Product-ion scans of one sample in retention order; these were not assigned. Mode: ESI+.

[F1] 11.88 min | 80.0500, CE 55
53.039 4
63.999 1
80.050 100

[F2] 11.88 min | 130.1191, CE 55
86.097 3
88.113 100
89.116 4

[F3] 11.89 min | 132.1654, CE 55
53.003 2
62.930 1
86.097 2
87.100 4
88.113 59
89.116 100
90.119 7
105.070 1
132.166 12

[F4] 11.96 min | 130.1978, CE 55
86.097 3
88.113 100
89.116 4

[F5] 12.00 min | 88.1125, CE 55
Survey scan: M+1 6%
53.003 2
57.034 1
61.029 57
70.066 5
72.045 15
88.113 100

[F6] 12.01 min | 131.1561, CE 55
86.097 4
88.113 100
89.116 12
119.063 2

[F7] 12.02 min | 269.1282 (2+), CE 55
194.083 20
194.587 13
195.092 10
196.099 9
201.092 30
201.595 30
202.099 34
202.602 9
203.106 7
208.099 11
208.603 18
209.107 100
209.610 58
210.113 16
213.092 13
215.089 5
216.115 23
216.616 8
218.112 33
218.613 9
220.099 8
220.603 8
221.106 8
222.600 6
230.112 14
230.613 5
239.117 35
239.619 9

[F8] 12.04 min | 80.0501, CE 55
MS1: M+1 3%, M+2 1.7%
53.039 4
63.999 1
80.050 100

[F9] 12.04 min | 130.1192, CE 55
86.097 2
88.113 100
89.116 5

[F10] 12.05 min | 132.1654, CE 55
53.003 1
62.930 1
86.097 2
87.100 3
88.113 57
89.116 100
90.119 5
91.055 1
132.166 11

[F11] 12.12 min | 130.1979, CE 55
86.097 4
88.113 100
89.116 5

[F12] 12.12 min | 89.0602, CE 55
53.003 2
58.968 1
61.029 100
62.033 2
70.066 2
72.045 31
72.081 2
72.938 8
87.005 7
89.060 3

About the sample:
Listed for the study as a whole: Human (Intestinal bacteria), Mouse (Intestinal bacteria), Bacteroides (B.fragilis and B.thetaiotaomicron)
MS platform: Thermo Q-Exactive HF
Study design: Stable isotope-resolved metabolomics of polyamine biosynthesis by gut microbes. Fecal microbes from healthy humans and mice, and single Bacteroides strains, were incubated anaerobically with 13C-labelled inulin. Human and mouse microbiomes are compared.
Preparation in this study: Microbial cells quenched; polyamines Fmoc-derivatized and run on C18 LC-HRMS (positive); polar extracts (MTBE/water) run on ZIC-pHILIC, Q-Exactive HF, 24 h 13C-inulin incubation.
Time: 24 h
Method: Fmoc-derivatization-LC-HRMS
Treatment: 13C-labelled inulin tracer
Material: microbial cells
Title: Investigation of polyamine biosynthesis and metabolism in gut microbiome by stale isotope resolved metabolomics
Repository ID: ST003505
